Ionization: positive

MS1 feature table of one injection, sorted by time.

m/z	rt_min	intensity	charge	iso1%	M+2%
834.593	8.15	2.8e4	-	-	-
698.528	8.15	2.5e4	1	17	-
796.578	8.15	2.5e4	1	28	-
725.830	8.15	2.2e4	-	-	-
798.541	8.15	2.2e4	1	17	-
380.208	8.15	2.1e4	1	23	35
413.265	8.15	1.7e4	1	23	-
804.839	8.15	1.5e4	-	-	-
754.536	8.15	1.4e4	1	28	-
783.074	8.15	1.4e4	-	-	-
835.663	8.15	1.3e4	1	48	18
854.563	8.15	1.3e4	1	42	19
816.585	8.15	1.2e4	1	34	-
867.541	8.15	1.2e4	-	-	-
802.536	8.15	1.2e4	-	-	-
792.584	8.15	1.1e4	-	-	-
808.873	8.15	1.1e4	-	-	-
872.536	8.15	1.0e4	1	35	28
876.569	8.15	1.0e4	1	39	-
483.243	8.15	1.0e4	1	19	-
740.551	8.15	9.5e3	-	-	-
780.831	8.15	8.1e3	-	-	-
790.554	8.15	7.7e3	-	-	-
745.477	8.15	6.6e3	1	64	33
818.598	8.15	6.4e3	-	-	-
474.268	8.15	6.1e3	-	-	-
764.547	8.15	5.5e3	1	31	-
713.444	8.15	5.4e3	1	39	-
846.529	8.15	5.4e3	1	28	-
774.544	8.15	5.4e3	1	28	-
749.515	8.15	5.1e3	-	-	-
755.601	8.15	5.0e3	-	-	-
283.261	8.15	4.8e3	-	-	-
751.565	8.15	4.3e3	-	-	-
305.157	8.15	4.2e3	-	-	-
327.224	8.15	4.2e3	-	-	-
791.544	8.15	3.5e3	-	-	-
457.400	8.15	3.4e3	-	-	-
405.261	8.15	3.2e4	-	-	-
581.365	8.15	3.2e4	1	28	5
265.253	8.15	2.8e4	1	17	-
625.391	8.15	2.1e4	1	31	-
794.587	8.15	1.9e4	1	26	-
762.602	8.15	1.4e4	-	-	-
666.481	8.15	1.3e4	1	31	20
750.535	8.15	4.6e3	-	-	-
378.211	8.15	4.4e3	1	27	-
337.104	8.15	4.4e3	-	-	-
721.471	8.15	4.3e3	-	-	-
670.419	8.15	4.1e3	1	27	-
667.477	8.15	3.9e3	-	-	-
359.241	8.16	6.4e3	1	17	-
570.387	8.16	4.1e3	-	-	-
896.534	8.16	3.4e3	1	45	-
681.577	8.17	1.1e4	1	44	-
158.153	8.17	3.4e3	-	-	-
548.403	8.18	5.3e3	1	25	-
651.566	8.18	6.4e3	1	47	-
612.436	8.19	8.8e3	-	-	-
236.070	8.19	5.0e3	-	-	-
590.454	8.20	9.7e3	-	-	-
383.203	8.21	1.0e4	-	-	-
217.107	8.21	6.1e3	-	-	-
512.502	8.21	1.7e4	1	30	-
719.627	8.21	6.2e3	-	-	-
310.309	8.22	2.6e4	1	18	-
400.304	8.22	4.2e3	-	-	-
284.295	8.23	3.2e4	1	18	-
796.517	8.23	3.4e3	-	-	-
762.589	8.23	1.7e4	-	-	-
236.073	8.23	5.0e3	-	-	-
343.283	8.23	4.4e3	-	-	-
199.036	8.23	3.6e3	-	-	-
445.332	8.24	4.2e3	-	-	-
136.021	8.24	5.0e3	-	-	-
665.459	8.25	4.9e3	-	-	-
494.564	8.25	8.9e3	1	36	-
357.137	8.25	7.4e3	-	-	-
445.336	8.25	3.8e3	-	-	-
706.590	8.26	7.6e3	-	-	-
774.609	8.26	3.3e3	-	-	-
148.086	8.26	5.3e3	-	-	-
194.153	8.27	1.7e4	-	-	-
280.098	8.28	3.8e3	-	-	-
428.336	8.29	7.2e3	1	25	-
336.325	8.30	4.4e3	1	27	-
568.428	8.31	1.1e4	1	45	10
473.265	8.31	6.5e3	-	-	-
354.285	8.31	6.5e3	1	22	-
472.362	8.31	6.2e3	-	-	-
516.387	8.31	4.3e3	-	-	-
236.073	8.32	5.2e3	-	-	-
610.577	8.32	3.9e3	1	46	-
279.092	8.32	2.3e4	-	-	-
766.545	8.33	3.8e3	-	-	-
217.104	8.33	8.7e3	-	-	-
230.141	8.33	3.6e3	-	-	-
220.023	8.34	5.2e3	-	-	-
110.071	8.34	7.4e3	-	-	-
166.104	8.34	6.0e3	-	-	-
149.081	8.34	5.6e3	-	-	-
768.586	8.36	4.5e3	-	-	-
534.391	8.36	3.5e3	-	-	-
341.303	8.37	7.2e3	-	-	-
312.090	8.37	4.8e3	1	20	-
425.213	8.38	5.7e3	1	26	-
633.150	8.39	8.1e3	1	53	35
371.099	8.39	4.0e3	-	-	-
355.067	8.39	3.8e3	1	28	-
247.163	8.41	4.7e3	-	-	-
280.095	8.41	3.8e3	-	-	-
406.268	8.43	5.9e3	-	-	-
236.070	8.43	5.1e3	-	-	-
776.584	8.45	5.6e3	1	30	-
685.433	8.46	1.1e4	-	-	-
522.595	8.46	1.1e4	1	36	10
166.105	8.46	6.6e3	-	-	-
663.453	8.46	2.8e4	-	-	-
708.507	8.47	2.5e4	1	41	11
732.560	8.47	1.2e4	1	34	-
247.167	8.47	5.0e3	-	-	-
686.438	8.47	4.7e3	-	-	-
567.376	8.48	1.3e4	1	29	9
693.489	8.48	8.0e3	1	37	9
415.331	8.48	3.8e3	-	-	-
688.534	8.49	1.9e4	1	35	8
644.508	8.50	2.1e4	1	37	-
217.104	8.50	8.2e3	-	-	-
209.202	8.51	1.8e4	-	-	-
284.297	8.51	1.7e4	-	-	-
312.329	8.51	8.8e3	-	-	-
280.099	8.51	7.2e3	-	-	-
366.377	8.51	5.6e3	-	-	-
649.463	8.51	1.6e4	1	38	8
229.139	8.51	9.2e3	-	-	-
788.615	8.51	6.7e3	-	-	-
406.263	8.51	4.9e3	-	-	-
561.412	8.52	3.3e4	1	30	4
605.440	8.52	2.8e4	1	33	-
600.482	8.52	2.3e4	1	34	6
830.565	8.52	1.9e4	1	43	-
261.130	8.52	8.1e3	-	-	-
706.590	8.52	4.7e3	-	-	-
538.343	8.52	4.6e3	-	-	-
628.514	8.52	4.2e3	-	-	-
471.332	8.52	4.0e3	-	-	-
517.386	8.52	2.4e4	1	27	5
556.458	8.52	2.0e4	1	31	6
584.485	8.52	5.8e3	1	36	-
473.361	8.53	9.5e3	1	26	-
540.462	8.53	6.6e3	1	36	-
220.023	8.56	5.3e3	-	-	-
166.105	8.58	6.4e3	-	-	-
121.028	8.59	3.5e3	-	-	-
167.033	8.59	3.4e3	-	-	-
413.471	8.60	1.6e4	-	-	-
149.022	8.60	1.1e4	-	-	-
429.240	8.60	5.7e3	1	29	13
261.133	8.61	7.3e3	-	-	-
229.139	8.61	8.3e3	-	-	-
217.104	8.61	7.8e3	-	-	-
220.026	8.63	5.5e3	-	-	-
401.336	8.65	5.1e3	1	30	-
234.040	8.65	2.0e4	1	15	-
401.342	8.65	4.7e3	1	32	-
236.073	8.66	4.5e3	-	-	-
459.300	8.67	8.7e3	1	34	8
403.239	8.67	3.9e3	1	29	-
504.359	8.67	4.1e3	1	32	-
550.627	8.70	7.5e3	1	38	10
248.055	8.71	4.5e3	-	-	-
236.070	8.71	4.2e3	1	17	-
354.280	8.71	4.1e3	-	-	-
766.569	8.74	4.3e3	-	-	-
229.139	8.75	7.2e3	-	-	-
321.313	8.76	3.3e3	1	25	-
229.142	8.78	7.7e3	-	-	-
236.073	8.78	3.6e3	-	-	-
166.108	8.80	6.7e3	-	-	-
229.139	8.83	7.1e3	-	-	-
166.104	8.83	6.3e3	-	-	-
220.023	8.83	5.9e3	-	-	-
312.325	8.84	1.3e4	1	21	-
807.569	8.85	5.5e3	-	-	-
785.586	8.87	9.9e3	-	-	-
441.296	8.87	6.3e3	1	32	-
419.315	8.87	4.9e3	1	25	-
560.501	8.90	1.3e4	1	34	-
732.552	8.91	4.2e3	-	-	-
520.509	8.91	2.4e4	1	35	-
217.104	8.94	6.5e3	-	-	-
229.142	8.95	5.4e3	-	-	-
220.026	8.95	4.7e3	-	-	-
312.329	9.00	1.0e4	-	-	-
332.330	9.00	9.6e3	-	-	-
310.314	9.00	8.5e3	-	-	-
382.317	9.00	3.9e3	-	-	-
318.928	9.00	3.6e3	-	-	-
761.585	9.01	7.9e3	-	-	-
780.549	9.13	1.9e4	1	44	-
759.571	9.13	1.8e4	-	-	-
229.142	9.15	5.6e3	-	-	-
217.101	9.18	6.4e3	-	-	-
147.931	9.20	1.7e4	-	-	-
149.931	9.20	1.7e4	-	-	-
220.026	9.36	4.9e3	-	-	-
194.150	9.38	8.0e3	-	-	-
229.142	9.41	6.7e3	-	-	-
429.371	9.46	5.1e3	1	31	-
532.388	9.46	5.8e3	-	-	-
806.565	9.47	4.3e3	-	-	-
209.203	9.50	2.1e4	-	-	-
393.211	9.50	7.8e3	-	-	-
316.933	9.50	7.2e3	-	-	-
318.932	9.50	4.6e3	-	-	-
382.315	9.50	3.5e3	-	-	-
229.139	9.51	7.8e3	-	-	-
359.241	9.51	5.1e3	1	14	-
569.376	9.56	6.2e3	1	34	-
553.629	9.56	4.7e3	-	-	-
236.070	9.63	3.5e3	-	-	-
808.580	9.64	4.2e3	-	-	-
229.142	9.70	6.9e3	-	-	-
236.070	9.70	3.9e3	-	-	-
305.159	9.76	4.0e3	-	-	-
217.104	9.84	1.0e4	-	-	-
236.070	9.84	4.0e3	-	-	-
229.142	9.88	6.9e3	-	-	-
416.363	9.90	7.3e3	1	28	5
236.073	9.91	4.0e3	-	-	-
229.139	9.92	7.7e3	-	-	-
413.264	9.95	4.1e3	-	-	-
236.070	9.96	3.9e3	-	-	-
216.918	10.00	2.4e4	-	-	-
312.331	10.00	1.1e4	-	-	-
393.211	10.00	8.4e3	-	-	-
316.934	10.00	7.8e3	-	-	-
141.000	10.00	7.1e3	-	-	-
280.096	10.00	5.0e3	-	-	-
100.111	10.00	4.4e3	-	-	-
444.329	10.01	3.6e3	-	-	-
220.023	10.02	6.0e3	-	-	-
149.081	10.02	5.4e3	-	-	-
760.581	10.03	5.7e3	-	-	-
137.107	10.04	4.1e3	-	-	-
229.139	10.05	9.0e3	-	-	-
236.070	10.06	4.7e3	-	-	-
236.073	10.10	4.7e3	-	-	-
722.550	10.10	4.1e3	1	45	-
125.084	10.11	2.2e4	-	-	-
217.104	10.14	1.2e4	-	-	-
518.493	10.15	1.5e4	1	36	8
109.075	10.15	6.1e3	-	-	-
236.070	10.15	5.2e3	-	-	-
558.485	10.16	2.4e4	1	34	6
492.475	10.17	5.5e3	1	38	-
247.167	10.17	3.7e3	-	-	-
226.952	10.18	5.6e3	1	6	-
166.107	10.19	6.7e3	-	-	-
406.262	10.19	3.6e3	1	15	-
431.381	10.20	6.7e3	-	-	-
488.359	10.21	5.6e3	1	30	-
430.378	10.21	3.2e4	1	21	-
236.070	10.22	5.0e3	-	-	-
532.384	10.23	7.6e3	-	-	-
217.104	10.23	1.2e4	-	-	-
124.200	10.23	3.4e3	-	-	-
226.952	10.24	6.8e3	-	-	-
123.090	10.25	1.2e4	-	-	-
247.167	10.40	3.8e3	-	-	-
229.139	10.43	8.7e3	-	-	-
194.153	10.47	1.0e4	1	14	-
138.102	10.50	7.8e3	-	-	-
150.102	10.50	6.7e3	-	-	-
370.359	10.50	1.7e4	-	-	-
338.346	10.50	9.9e3	1	24	-
141.001	10.50	7.9e3	-	-	-
167.995	10.50	5.8e3	-	-	-
393.211	10.50	5.4e3	-	-	-
111.091	10.51	1.2e4	1	10	-
274.273	10.51	3.6e3	-	-	-
230.138	10.51	3.4e3	-	-	-
724.566	10.52	7.1e3	-	-	-
725.563	10.52	6.8e3	-	-	-
614.547	10.52	3.9e3	-	-	-
97.076	10.53	6.3e3	-	-	-
663.495	10.55	3.8e3	-	-	-
437.193	10.57	8.2e3	1	25	-
642.578	10.57	4.6e3	1	42	13
588.532	10.57	8.4e3	1	30	7
236.070	10.58	9.8e3	-	-	-
532.378	10.58	6.0e3	-	-	-
338.340	10.58	4.1e3	1	24	-
881.750	10.58	3.5e3	1	42	-
669.416	10.58	2.4e4	1	33	8
106.059	10.58	2.4e4	-	-	-
118.122	10.58	2.3e4	-	-	-
361.234	10.58	1.9e4	-	-	-
359.239	10.58	1.4e4	-	-	-
149.931	10.58	1.3e4	-	-	-
121.966	10.58	1.2e4	-	-	-
229.142	10.58	9.4e3	-	-	-
879.734	10.58	7.6e3	1	45	-
185.114	10.58	7.5e3	-	-	-
877.720	10.58	7.5e3	1	61	-
903.738	10.58	7.2e3	1	55	-
326.876	10.58	7.0e3	-	-	-
905.750	10.58	6.8e3	-	-	-
254.138	10.58	5.6e3	-	-	-
447.905	10.58	5.4e3	-	-	-
441.295	10.58	5.3e3	1	23	-
425.214	10.58	4.0e3	1	28	-
851.708	10.58	3.9e3	1	65	-
191.128	10.58	3.8e3	-	-	-
853.724	10.58	3.6e3	1	46	-
100.112	10.58	3.6e3	-	-	-
158.964	10.59	2.8e4	-	-	-
165.113	10.59	2.4e4	-	-	-
217.104	10.59	1.3e4	-	-	-
576.411	10.59	1.2e4	-	-	-
713.443	10.59	1.1e4	1	31	-
148.086	10.59	1.1e4	-	-	-
189.113	10.59	7.6e3	-	-	-
204.123	10.59	5.0e3	-	-	-
162.102	10.59	4.5e3	-	-	-
177.112	10.59	4.3e3	-	-	-
305.157	10.59	3.4e4	1	12	-
802.535	10.59	2.9e4	-	-	-
666.481	10.59	1.7e4	-	-	-
854.564	10.59	1.1e4	-	-	-
163.098	10.59	1.0e4	-	-	-
213.116	10.59	4.6e3	-	-	-
816.582	10.60	2.2e4	1	43	-
393.211	10.60	1.6e4	-	-	-
723.493	10.60	1.6e4	-	-	-
140.992	10.60	1.5e4	-	-	-
858.590	10.60	1.1e4	-	-	-
309.088	10.60	9.4e3	-	-	-
722.483	10.60	6.7e3	-	-	-
306.892	10.60	5.7e3	-	-	-
819.597	10.60	3.8e3	-	-	-
778.550	10.60	3.4e4	2	52	-
830.564	10.60	2.8e4	1	25	-
198.940	10.60	2.7e4	-	-	-
764.547	10.60	2.6e4	1	47	-
494.810	10.60	2.3e4	-	-	-
786.882	10.60	2.0e4	-	-	-
751.048	10.60	1.9e4	1	48	-
703.844	10.60	1.6e4	-	-	-
362.238	10.60	1.5e4	-	-	-
870.544	10.60	1.4e4	-	-	-
784.867	10.60	1.4e4	-	-	-
328.898	10.60	1.2e4	-	-	-
492.808	10.60	1.2e4	-	-	-
767.548	10.60	1.2e4	-	-	-
868.536	10.60	1.1e4	-	-	-
910.508	10.60	1.1e4	-	-	-
843.526	10.60	1.0e4	-	-	-
860.617	10.60	7.9e3	-	-	-
759.059	10.60	7.8e3	-	-	-
785.068	10.60	7.3e3	-	-	-
544.339	10.60	5.7e3	-	-	-
738.526	10.60	5.5e3	-	-	-
859.606	10.60	4.0e3	-	-	-
232.927	10.61	3.2e4	-	-	-
391.775	10.61	2.9e4	2	69	-
718.574	10.61	2.7e4	1	42	-
463.741	10.61	2.6e4	2	57	-
791.559	10.61	2.5e4	2	69	-
321.210	10.61	2.4e4	-	-	-
717.590	10.61	2.3e4	-	-	-
464.748	10.61	2.3e4	2	55	-
392.776	10.61	2.3e4	-	-	-
776.555	10.61	2.0e4	-	-	-
390.768	10.61	2.0e4	2	56	-
404.784	10.61	2.0e4	2	63	-
720.582	10.61	1.9e4	1	70	-
385.278	10.61	1.8e4	-	-	-
793.068	10.61	1.8e4	-	-	-
380.266	10.61	1.7e4	2	47	-
426.318	10.61	1.7e4	-	-	-
777.550	10.61	1.7e4	2	62	-
395.757	10.61	1.6e4	2	38	-
385.753	10.61	1.6e4	2	46	-
601.520	10.61	1.5e4	1	41	-
394.750	10.61	1.5e4	2	40	-
689.560	10.61	1.5e4	-	-	-
405.787	10.61	1.4e4	-	-	-
381.740	10.61	1.4e4	2	51	-
257.939	10.61	1.4e4	-	-	-
750.042	10.61	1.3e4	-	-	-
730.580	10.61	1.3e4	-	-	-
729.581	10.61	1.3e4	-	-	-
370.747	10.61	1.2e4	-	-	-
364.256	10.61	1.2e4	-	-	-
490.811	10.61	1.2e4	-	-	-
331.844	10.61	1.2e4	-	-	-
797.512	10.61	1.1e4	-	-	-
383.785	10.61	1.1e4	-	-	-
336.220	10.61	1.1e4	-	-	-
